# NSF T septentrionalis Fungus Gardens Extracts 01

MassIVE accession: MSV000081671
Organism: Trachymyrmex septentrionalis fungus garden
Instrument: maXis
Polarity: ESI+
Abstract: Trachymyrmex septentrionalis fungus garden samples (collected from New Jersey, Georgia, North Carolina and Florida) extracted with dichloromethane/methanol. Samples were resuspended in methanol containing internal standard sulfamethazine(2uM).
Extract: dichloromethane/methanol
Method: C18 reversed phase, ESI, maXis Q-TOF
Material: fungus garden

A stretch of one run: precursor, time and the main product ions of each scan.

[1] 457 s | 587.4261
569.5341 [5] 556.2867 [6] 528.3715 [6] 493.5096 [6] 415.1704 [5] 384.1867 [5] 366.8414 [6] 345.1891 [5] 338.3113 [5] 331.1145 [5] 310.2878 [6] 309.2744 [8] 305.1465 [6] 286.1991 [12] 283.1910 [6] 282.2791 [4] 279.1210 [5] 268.1924 [6] 260.9851 [5] 253.1404 [5] 250.1765 [4] 245.0837 [5] 232.1192 [58] 215.1106 [6] 214.1070 [100] 196.0997 [40] 192.1026 [5] 180.0005 [8]

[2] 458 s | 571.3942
571.4013 [8] 553.3868 [11] 542.4451 [7] 507.3730 [6] 444.8082 [6] 429.1970 [8] 398.2437 [7] 343.1796 [8] 330.1820 [7] 309.2787 [13] 308.1475 [10] 304.2127 [19] 297.1790 [6] 296.2146 [8] 287.2040 [11] 286.1989 [35] 283.2624 [17] 282.1620 [8] 269.1924 [21] 268.1890 [100] 258.2025 [10] 244.1285 [10] 240.2231 [10] 240.1946 [35] 195.1722 [9] 194.1861 [7] 189.1308 [7] 181.1557 [14]

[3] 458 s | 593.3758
593.3752 [100] 576.3592 [17] 575.3687 [18] 559.4155 [8] 550.3736 [9] 490.2810 [8] 482.9583 [7] 482.2672 [8] 475.2260 [7] 443.2048 [7] 359.1155 [8] 357.2421 [10] 318.2171 [7] 309.2748 [16] 309.1915 [9] 308.1850 [49] 307.1616 [7] 306.1760 [10] 290.1710 [8] 283.2570 [24] 280.1844 [6] 277.1811 [6] 276.2354 [8] 272.0670 [6] 216.8679 [8] 193.1051 [9] 190.1667 [7] 188.9646 [7]

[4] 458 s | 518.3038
516.2979 [13] 441.2465 [12] 440.2517 [15] 433.2715 [11] 425.2198 [14] 415.2375 [28] 414.2375 [100] 412.3265 [12] 393.2075 [13] 391.2121 [13] 383.2298 [18] 366.8431 [13] 353.1937 [16] 344.2106 [11] 338.1975 [12] 311.1802 [24] 310.1806 [68] 287.2751 [15] 287.1475 [23] 260.1469 [16] 238.0441 [15] 232.1733 [11] 229.0716 [11] 221.1315 [13] 216.1479 [17] 211.1116 [13] 188.1415 [63] 185.0938 [14]

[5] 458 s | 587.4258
529.3290 [8] 528.3380 [10] 516.7799 [4] 481.2661 [4] 468.2991 [5] 414.1895 [4] 386.0652 [5] 381.2259 [4] 367.1553 [5] 363.2733 [4] 339.1667 [4] 309.2935 [5] 309.1421 [6] 285.1810 [4] 284.2678 [4] 234.1342 [4] 233.1215 [18] 232.1182 [48] 226.0755 [4] 216.1113 [4] 215.1085 [14] 214.1074 [100] 197.1014 [8] 196.0970 [58] 188.1017 [5] 179.1122 [5] 167.0934 [5] 166.0873 [15]

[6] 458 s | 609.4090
607.2699 [4] 547.2280 [3] 492.7933 [3] 457.3663 [3] 448.2253 [3] 443.3189 [2] 443.1187 [4] 437.2543 [3] 412.2782 [3] 404.2163 [3] 398.2107 [2] 395.3103 [2] 380.3066 [5] 380.2803 [3] 379.2998 [32] 378.2973 [100] 366.1269 [3] 341.3236 [3] 328.1575 [5] 315.1709 [3] 309.2026 [3] 290.9382 [3] 278.0859 [3] 255.1057 [9] 254.1006 [22] 232.1180 [3] 222.1342 [3] 175.0847 [4]

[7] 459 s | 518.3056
518.3093 [9] 494.2756 [11] 487.4812 [10] 479.0604 [12] 459.2727 [10] 439.1028 [12] 434.4755 [12] 415.2491 [17] 414.2426 [100] 405.2554 [11] 391.1990 [16] 363.2156 [11] 361.7076 [17] 341.8697 [10] 336.1935 [30] 332.2204 [15] 330.1685 [16] 317.1148 [9] 311.1645 [12] 310.1796 [62] 288.1397 [17] 287.1381 [15] 261.2224 [12] 260.9225 [17] 228.0894 [15] 209.0938 [11] 205.1405 [11] 188.1451 [37]

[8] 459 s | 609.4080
609.4066 [10] 607.3834 [6] 552.3054 [5] 529.2181 [5] 520.2406 [5] 453.3844 [6] 384.2659 [5] 380.3024 [5] 379.2990 [71] 378.2979 [100] 378.2318 [5] 376.2815 [6] 368.2213 [6] 362.9375 [5] 353.2160 [5] 339.1948 [5] 327.2433 [6] 326.2294 [5] 325.1606 [7] 320.1994 [8] 314.1852 [5] 307.2245 [6] 284.0676 [5] 255.1126 [5] 254.0977 [42] 240.1714 [6] 239.2399 [6] 212.1160 [7]

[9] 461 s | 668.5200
668.5221 [58] 650.5061 [22] 474.3929 [10] 472.3724 [46] 451.8663 [9] 439.3597 [9] 430.2927 [18] 399.3452 [10] 398.3454 [25] 397.3415 [100] 393.1120 [12] 388.3712 [10] 386.3419 [32] 385.3393 [76] 376.2795 [29] 369.3067 [10] 368.2652 [9] 367.2540 [11] 352.2865 [18] 351.3366 [25] 317.2441 [12] 315.1570 [12] 285.1861 [9] 284.1832 [21] 283.2612 [25] 267.1755 [10] 266.1744 [22] 256.2334 [9]

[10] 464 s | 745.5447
745.5441 [9] 604.5497 [16] 603.5339 [51] 577.5306 [14] 575.4980 [12] 572.4784 [9] 563.3283 [6] 433.2782 [6] 425.2695 [6] 411.2583 [11] 410.2577 [100] 409.2216 [8] 398.2672 [15] 395.2767 [7] 395.2351 [7] 394.7447 [6] 393.3405 [7] 393.2513 [12] 392.3130 [6] 392.2478 [67] 391.3192 [7] 391.2851 [8] 389.3121 [21] 388.2486 [9] 376.2920 [14] 359.2924 [6] 299.1565 [6] 227.9895 [6]

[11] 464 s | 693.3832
693.3805 [100] 691.3409 [3] 690.5210 [2] 549.4851 [5] 530.6371 [2] 523.4808 [2] 488.2726 [2] 420.3135 [2] 411.2688 [6] 410.2643 [6] 398.2671 [3] 393.2468 [4] 392.2447 [13] 377.2862 [2] 377.2340 [3] 376.2769 [5] 341.1594 [2] 339.1871 [2] 338.0977 [3] 337.1018 [7] 319.2288 [3] 310.2872 [2] 283.2549 [3] 280.2666 [3] 279.1150 [2] 245.2303 [3] 237.2181 [2] 193.0985 [2]

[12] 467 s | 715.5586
712.3964 [3] 603.5392 [3] 577.5240 [4] 575.5084 [9] 574.4877 [2] 554.2678 [2] 507.3027 [3] 449.2195 [2] 433.1386 [2] 429.3094 [3] 413.2787 [2] 410.2543 [3] 398.2568 [2] 392.2425 [2] 377.2812 [9] 377.1727 [3] 376.2804 [47] 368.1222 [2] 365.2782 [3] 365.1290 [3] 364.2808 [17] 363.2735 [9] 362.2658 [100] 361.2884 [3] 286.1789 [4] 283.2668 [10] 282.2792 [3] 251.0384 [2]
